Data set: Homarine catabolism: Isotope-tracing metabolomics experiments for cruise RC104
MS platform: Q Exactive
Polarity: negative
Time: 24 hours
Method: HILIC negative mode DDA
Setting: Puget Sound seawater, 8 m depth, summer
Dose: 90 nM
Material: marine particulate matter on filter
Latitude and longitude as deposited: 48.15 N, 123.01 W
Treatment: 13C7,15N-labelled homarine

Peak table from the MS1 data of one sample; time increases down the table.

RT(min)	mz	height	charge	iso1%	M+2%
10.85	171.067	4.1e4	-	-	-
10.85	159.067	3.8e4	-	-	-
10.85	186.078	3.2e4	-	-	-
10.85	136.032	2.6e4	-	-	-
10.85	62.984	2.1e4	-	-	-
10.85	143.034	1.4e4	-	-	-
10.85	172.007	1.4e4	-	-	-
10.89	116.003	8.8e4	-	-	-
10.89	201.000	5.2e4	-	-	-
10.89	199.004	4.9e4	-	-	-
10.89	165.077	4.4e4	-	-	-
10.89	162.076	3.8e4	-	-	-
10.89	288.877	2.7e4	-	-	-
10.89	96.986	2.7e4	-	-	-
10.89	102.018	2.2e4	-	-	-
10.89	169.007	1.4e4	-	-	-
10.92	149.067	9.5e4	-	-	-
10.92	61.036	3.3e4	-	-	-
10.92	305.088	3.2e4	-	-	-
10.92	97.216	2.2e4	-	-	-
10.92	164.068	1.5e4	-	-	-
10.92	61.025	1.4e4	-	-	-
10.94	149.044	4.7e4	-	-	-
10.94	61.998	2.8e4	-	-	-
10.94	130.896	2.1e4	-	-	-
10.94	338.966	1.6e4	-	-	-
10.94	135.894	1.6e4	-	-	-
10.94	242.103	1.3e4	-	-	-
10.96	122.084	5.8e4	-	-	-
10.96	165.071	4.6e4	-	-	-
10.96	100.970	4.5e4	-	-	-
10.96	105.018	2.8e4	-	-	-
10.96	96.951	2.7e4	-	-	-
10.96	273.121	2.3e4	-	-	-
10.96	175.061	1.8e4	-	-	-
10.96	199.170	1.3e4	-	-	-
10.98	118.000	6.6e4	-	-	-
10.98	262.784	2.8e4	-	-	-
10.98	148.064	2.7e4	-	-	-
10.98	148.070	2.0e4	-	-	-
10.98	155.014	1.5e4	-	-	-
11.00	160.061	8.4e4	-	-	-
11.00	136.891	4.0e4	-	-	-
11.00	204.825	3.5e4	-	-	-
11.00	62.984	2.7e4	-	-	-
11.00	142.050	2.6e4	-	-	-
11.00	345.130	2.5e4	-	-	-
11.00	159.844	2.1e4	-	-	-
11.00	215.055	1.9e4	-	-	-
11.00	209.934	1.6e4	-	-	-
11.00	150.860	1.5e4	-	-	-
11.02	277.093	3.9e4	-	-	-
11.02	92.959	3.2e4	-	-	-
11.02	286.106	2.8e4	-	-	-
11.02	212.132	2.5e4	-	-	-
11.02	173.885	1.9e4	-	-	-
11.02	94.956	1.7e4	-	-	-
11.02	114.901	1.6e4	-	-	-
11.02	154.880	1.6e4	-	-	-
11.02	151.980	1.3e4	-	-	-
11.04	110.933	4.4e4	-	-	-
11.04	332.916	4.0e4	-	-	-
11.04	206.822	2.5e4	-	-	-
11.04	278.073	1.9e4	-	-	-
11.04	100.003	1.5e4	-	-	-
11.04	377.085	1.5e4	-	-	-
11.04	105.988	1.4e4	-	-	-
11.07	223.028	4.5e4	-	-	-
11.07	202.828	2.8e4	-	-	-
11.07	97.964	1.8e4	-	-	-
11.07	174.076	1.6e4	-	-	-
11.07	179.093	1.6e4	-	-	-
11.07	257.925	1.3e4	-	-	-
11.07	95.984	1.2e4	-	-	-
11.07	98.984	1.2e4	-	-	-
11.09	312.908	8.0e4	-	-	-
11.09	130.995	6.4e4	-	-	-
11.09	161.841	5.4e4	-	-	-
11.09	87.007	4.4e4	-	-	-
11.09	191.019	3.1e4	-	-	-
11.09	174.828	3.0e4	-	-	-
11.09	256.994	2.6e4	-	-	-
11.09	280.070	2.4e4	-	-	-
11.09	331.919	2.1e4	-	-	-
11.09	227.023	2.1e4	-	-	-
11.09	311.912	2.0e4	-	-	-
11.09	236.113	1.6e4	-	-	-
11.09	264.781	1.6e4	-	-	-
11.09	165.836	1.6e4	-	-	-
11.09	150.860	1.4e4	-	-	-
11.09	282.067	1.3e4	-	-	-
11.11	134.894	1.1e5	-	-	-
11.11	103.998	7.3e4	-	-	-
11.11	210.931	5.2e4	-	-	-
11.11	166.836	5.0e4	-	-	-
11.11	96.976	4.3e4	-	-	-
11.11	92.959	3.9e4	-	-	-
11.11	150.886	3.8e4	-	-	-
11.11	314.905	3.4e4	-	-	-
11.11	295.062	2.0e4	-	-	-
11.13	110.925	8.6e4	-	-	-
11.13	136.051	7.8e4	-	-	-
11.13	148.051	7.6e4	-	-	-
11.13	163.062	7.0e4	-	-	-
11.13	122.035	6.9e4	-	-	-
11.13	131.035	6.2e4	-	-	-
11.13	107.043	5.8e4	-	-	-
11.13	121.051	5.7e4	-	-	-
11.13	65.013	5.5e4	-	-	-
11.13	133.051	5.5e4	-	-	-
11.13	157.051	5.2e4	-	-	-
11.13	225.025	5.1e4	-	-	-
11.13	123.055	4.9e4	-	-	-
11.13	118.040	4.8e4	-	-	-
11.13	171.067	4.8e4	-	-	-
11.13	110.035	4.4e4	-	-	-
11.13	107.024	4.4e4	-	-	-
11.13	93.008	4.1e4	-	-	-
11.13	150.066	3.9e4	-	-	-
11.13	66.008	3.9e4	-	-	-
11.13	159.067	3.7e4	-	-	-
11.13	95.024	3.6e4	-	-	-
11.13	108.019	3.3e4	-	-	-
11.13	153.868	3.1e4	-	-	-
11.13	125.034	2.9e4	-	-	-
11.13	172.831	2.6e4	-	-	-
11.13	168.831	2.4e4	-	-	-
11.13	189.077	2.3e4	-	-	-
11.13	90.008	2.3e4	-	-	-
11.13	141.029	2.3e4	-	-	-
11.13	138.066	2.2e4	-	-	-
11.13	160.051	2.1e4	-	-	-
11.13	149.046	1.9e4	-	-	-
11.13	198.078	1.6e4	-	-	-
11.15	158.846	9.2e4	-	-	-
11.15	172.829	7.4e4	1	19	35
11.15	171.831	6.3e4	-	-	-
11.15	112.922	5.9e4	-	-	-
11.15	152.883	4.5e4	-	-	-
11.15	136.861	4.4e4	-	-	-
11.15	74.961	3.5e4	-	-	-
11.15	173.828	2.5e4	-	-	-
11.15	161.902	2.2e4	-	-	-
11.15	179.841	2.2e4	-	-	-
11.15	76.958	1.8e4	-	-	-
11.15	212.019	1.6e4	-	-	-
11.15	260.787	1.4e4	-	-	-
11.17	168.835	8.6e4	-	-	-
11.17	201.801	6.8e4	-	-	-
11.17	166.832	5.9e4	-	-	-
11.17	186.924	4.0e4	-	-	-
11.17	193.815	3.8e4	-	-	-
11.17	121.028	3.5e4	-	-	-
11.17	138.859	3.1e4	-	-	-
11.17	186.858	2.8e4	-	-	-
11.17	184.861	2.7e4	-	-	-
11.17	74.023	2.5e4	-	-	-
11.17	171.888	2.5e4	-	-	-
11.17	184.893	1.9e4	-	-	-
11.17	177.844	1.6e4	-	-	-
11.19	61.115	9.1e4	-	-	-
11.19	121.943	4.8e4	-	-	-
11.21	187.860	6.3e4	-	-	-
11.21	68.013	5.0e4	-	-	-
11.21	105.045	4.8e4	-	-	-
11.21	97.039	4.0e4	-	-	-
11.21	189.857	3.6e4	-	-	-
11.21	174.908	3.6e4	-	-	-
11.21	166.927	2.2e4	-	-	-
11.21	240.881	2.0e4	-	-	-
11.21	198.924	1.9e4	-	-	-
11.21	239.140	1.8e4	-	-	-
11.21	118.003	1.8e4	-	-	-
11.21	140.933	1.7e4	-	-	-
11.21	140.918	1.7e4	-	-	-
11.21	61.998	1.7e4	-	-	-
11.21	141.867	1.7e4	-	-	-
11.23	180.926	2.7e4	-	-	-
11.23	328.879	2.2e4	-	-	-
11.23	134.071	1.7e4	-	-	-
11.23	158.955	1.4e4	-	-	-
11.26	212.874	4.3e4	-	-	-
11.26	128.034	3.4e4	-	-	-
11.26	94.963	2.7e4	-	-	-
11.26	314.881	1.5e4	-	-	-
11.26	147.029	1.4e4	-	-	-
11.26	346.877	1.3e4	-	-	-
11.28	85.028	4.7e4	-	-	-
11.28	97.972	2.8e4	-	-	-
11.30	123.901	9.9e4	-	-	-
11.30	101.980	2.0e4	-	-	-
11.33	96.976	8.7e4	-	-	-
11.33	243.098	5.6e4	-	-	-
11.33	178.815	3.1e4	-	-	-
11.33	284.268	1.9e4	-	-	-
11.33	176.816	1.7e4	-	-	-
11.33	267.900	1.5e4	-	-	-
11.35	235.121	2.8e4	-	-	-
11.35	139.974	1.3e4	-	-	-
11.37	114.901	4.8e4	-	-	-
11.37	175.060	3.2e4	-	-	-
11.39	118.050	2.9e4	-	-	-
11.39	222.929	1.8e4	-	-	-
11.41	126.002	6.7e4	-	-	-
11.41	71.013	6.1e4	-	-	-
11.41	212.131	3.6e4	-	-	-
11.41	242.051	3.2e4	-	-	-
11.41	94.963	3.0e4	-	-	-
11.41	195.050	3.0e4	-	-	-
11.41	125.898	2.6e4	-	-	-
11.41	113.023	2.4e4	-	-	-
11.43	132.056	5.1e4	-	-	-
11.43	101.023	4.2e4	-	-	-
11.43	116.898	1.9e4	-	-	-
11.46	95.975	1.0e5	-	-	-
11.46	318.096	6.1e4	1	18	-
11.46	116.927	5.2e4	-	-	-
11.46	256.095	2.4e4	-	-	-
11.46	163.999	2.2e4	-	-	-
11.46	229.971	1.7e4	-	-	-
11.46	171.138	1.6e4	-	-	-
11.46	163.986	1.3e4	-	-	-
11.48	171.006	7.0e4	-	-	-
11.48	210.931	4.9e4	-	-	-
11.48	61.036	3.1e4	-	-	-
11.48	77.968	2.8e4	-	-	-
11.48	105.935	2.5e4	-	-	-
11.48	286.912	2.5e4	-	-	-
11.48	143.034	2.4e4	-	-	-
11.48	197.975	2.2e4	-	-	-
11.48	192.988	1.8e4	-	-	-
11.48	193.014	1.6e4	-	-	-
11.48	197.021	1.5e4	-	-	-
11.48	94.996	1.4e4	-	-	-
11.48	116.898	1.4e4	-	-	-
11.48	145.013	1.4e4	-	-	-
11.48	61.004	1.3e4	-	-	-
11.50	174.954	8.1e4	-	-	-
11.50	310.902	4.2e4	-	-	-
11.50	122.035	3.7e4	-	-	-
11.50	208.985	3.0e4	-	-	-
11.50	134.960	2.8e4	-	-	-
11.50	157.061	2.8e4	-	-	-
11.50	228.070	2.3e4	-	-	-
11.50	187.061	2.2e4	-	-	-
11.50	263.947	2.2e4	-	-	-
11.50	61.017	1.9e4	-	-	-
11.53	232.924	1.0e5	-	-	-
11.53	313.931	7.9e4	1	15	-
11.53	150.937	6.2e4	-	-	-
11.53	125.899	3.9e4	-	-	-
11.53	155.946	3.7e4	-	-	-
11.53	297.973	2.9e4	-	-	-
11.53	268.908	2.7e4	-	-	-
11.53	234.932	2.5e4	-	-	-
11.53	116.006	1.9e4	-	-	-
11.53	168.948	1.8e4	-	-	-
11.53	233.924	1.7e4	-	-	-
11.53	62.984	1.5e4	-	-	-
11.53	156.954	1.4e4	-	-	-
11.53	288.909	1.4e4	-	-	-
11.53	258.921	1.4e4	-	-	-
11.53	212.937	1.4e4	-	-	-
11.55	61.115	8.4e4	-	-	-
11.55	194.939	8.4e4	-	-	-
11.55	145.051	7.9e4	-	-	-
11.55	131.035	4.6e4	-	-	-
11.55	236.953	3.2e4	-	-	-
11.55	165.040	2.9e4	-	-	-
11.55	79.956	2.2e4	-	-	-
11.55	125.004	1.5e4	-	-	-
11.57	61.115	8.7e4	-	-	-
11.57	211.279	4.2e4	-	-	-
11.57	190.918	3.9e4	-	-	-
11.57	228.915	3.3e4	-	-	-
11.57	134.972	2.9e4	-	-	-
11.57	78.966	2.5e4	-	-	-
11.57	199.170	1.5e4	-	-	-
11.57	182.963	1.4e4	-	-	-
11.59	80.916	6.4e4	-	-	-
11.59	237.950	2.2e4	-	-	-
11.59	194.905	1.7e4	-	-	-
11.59	190.930	1.5e4	-	-	-
11.62	160.949	1.8e4	-	-	-
11.62	82.953	1.3e4	-	-	-
11.62	139.974	1.3e4	-	-	-
11.64	98.948	3.6e4	-	-	-
11.64	163.062	2.5e4	-	-	-
11.66	267.072	3.2e4	-	-	-
11.66	61.998	3.0e4	-	-	-
11.66	191.055	2.9e4	-	-	-
11.66	174.961	1.6e4	-	-	-
11.69	228.932	3.8e4	-	-	-
11.69	212.018	3.6e4	-	-	-
11.69	118.004	2.0e4	-	-	-
11.69	129.959	1.6e4	-	-	-
11.71	135.955	1.7e4	-	-	-
11.71	142.916	1.2e4	-	-	-
11.73	61.017	2.7e4	-	-	-
11.73	149.067	1.8e4	-	-	-
11.73	346.877	1.6e4	-	-	-
11.73	61.026	1.5e4	-	-	-
11.75	133.032	2.8e4	-	-	-
11.75	118.050	1.4e4	-	-	-
11.77	167.043	6.4e4	-	-	-
11.77	173.045	4.2e4	-	-	-
11.77	201.019	4.0e4	-	-	-
11.77	127.050	2.8e4	-	-	-
11.77	212.025	1.8e4	-	-	-
11.77	100.945	1.4e4	-	-	-
11.80	331.115	6.8e4	-	-	-
11.80	212.017	3.4e4	-	-	-
11.80	241.012	2.9e4	-	-	-
11.80	215.082	2.3e4	-	-	-
11.80	90.008	2.2e4	-	-	-
11.80	287.125	2.2e4	-	-	-
11.80	150.078	2.2e4	-	-	-
11.80	207.036	1.9e4	-	-	-
11.80	196.935	1.7e4	-	-	-
11.82	146.058	2.2e4	-	-	-
11.82	132.993	1.7e4	-	-	-
11.82	181.958	1.6e4	-	-	-
11.82	353.096	1.2e4	-	-	-
11.84	151.075	3.0e4	-	-	-
11.84	306.984	1.6e4	-	-	-
11.84	235.904	1.2e4	-	-	-
11.86	246.930	3.1e4	-	-	-
11.86	252.892	2.4e4	-	-	-
11.86	314.881	2.0e4	-	-	-
11.86	127.896	1.6e4	-	-	-
11.88	122.966	7.8e4	-	-	-
11.88	96.911	1.8e4	-	-	-
11.88	172.976	1.2e4	-	-	-
11.90	180.957	6.6e4	-	-	-
11.90	212.132	3.3e4	-	-	-
11.90	232.896	2.1e4	-	-	-
11.90	267.900	1.4e4	-	-	-
11.92	140.965	8.2e4	-	-	-
11.92	106.942	4.5e4	-	-	-
11.92	238.888	2.9e4	-	-	-
11.92	288.887	1.7e4	-	-	-
11.95	129.091	2.3e4	-	-	-
11.95	142.962	1.5e4	-	-	-
11.95	61.020	1.3e4	-	-	-
11.97	212.018	3.9e4	-	-	-
11.97	103.919	3.2e4	-	-	-
11.97	204.913	2.0e4	-	-	-
11.97	129.055	1.8e4	-	-	-
11.97	294.904	1.5e4	-	-	-
11.99	162.959	7.6e4	-	-	-
11.99	61.115	6.9e4	-	-	-
11.99	112.039	1.4e4	-	-	-
11.99	140.918	1.2e4	-	-	-
12.02	341.109	4.1e4	-	-	-
12.02	125.899	2.9e4	-	-	-
12.02	61.014	2.3e4	-	-	-
12.02	428.826	1.7e4	-	-	-
12.04	190.918	7.1e4	-	-	-
12.04	136.051	7.1e4	-	-	-
12.04	148.051	6.2e4	-	-	-
12.04	163.062	5.8e4	-	-	-
12.04	211.279	5.1e4	-	-	-
12.04	157.051	4.9e4	-	-	-
12.04	131.035	4.8e4	-	-	-
12.04	110.035	4.8e4	-	-	-
12.04	121.051	4.6e4	-	-	-
12.04	159.067	4.2e4	-	-	-
12.04	131.045	3.9e4	-	-	-
12.04	186.078	3.5e4	-	-	-
12.04	121.040	3.4e4	-	-	-
12.04	189.077	3.1e4	-	-	-
12.04	149.046	2.9e4	-	-	-
12.04	175.061	2.6e4	-	-	-
12.04	61.017	2.5e4	-	-	-
12.04	108.055	2.3e4	-	-	-
12.04	177.077	2.2e4	-	-	-
12.04	94.913	2.2e4	-	-	-
12.04	66.008	2.1e4	-	-	-
12.04	116.024	2.1e4	-	-	-
12.04	172.062	1.9e4	-	-	-
12.04	346.056	1.9e4	-	-	-
12.04	296.883	1.9e4	-	-	-
12.04	138.030	1.8e4	-	-	-
12.04	285.878	1.7e4	-	-	-
12.04	133.040	1.7e4	-	-	-
12.04	146.035	1.4e4	-	-	-
12.04	110.043	1.2e4	-	-	-
12.04	92.928	1.2e4	-	-	-
12.04	212.027	1.2e4	-	-	-
12.06	148.961	1.0e5	-	-	-
12.06	188.954	4.9e4	-	-	-
12.06	166.957	3.9e4	-	-	-
12.06	322.862	3.2e4	-	-	-
12.06	94.992	3.0e4	-	-	-
12.06	388.834	2.0e4	-	-	-
12.06	87.019	1.4e4	-	-	-
12.06	335.852	1.3e4	-	-	-
12.06	141.965	1.2e4	-	-	-
12.08	141.000	6.7e4	-	-	-
12.08	212.016	3.9e4	-	-	-
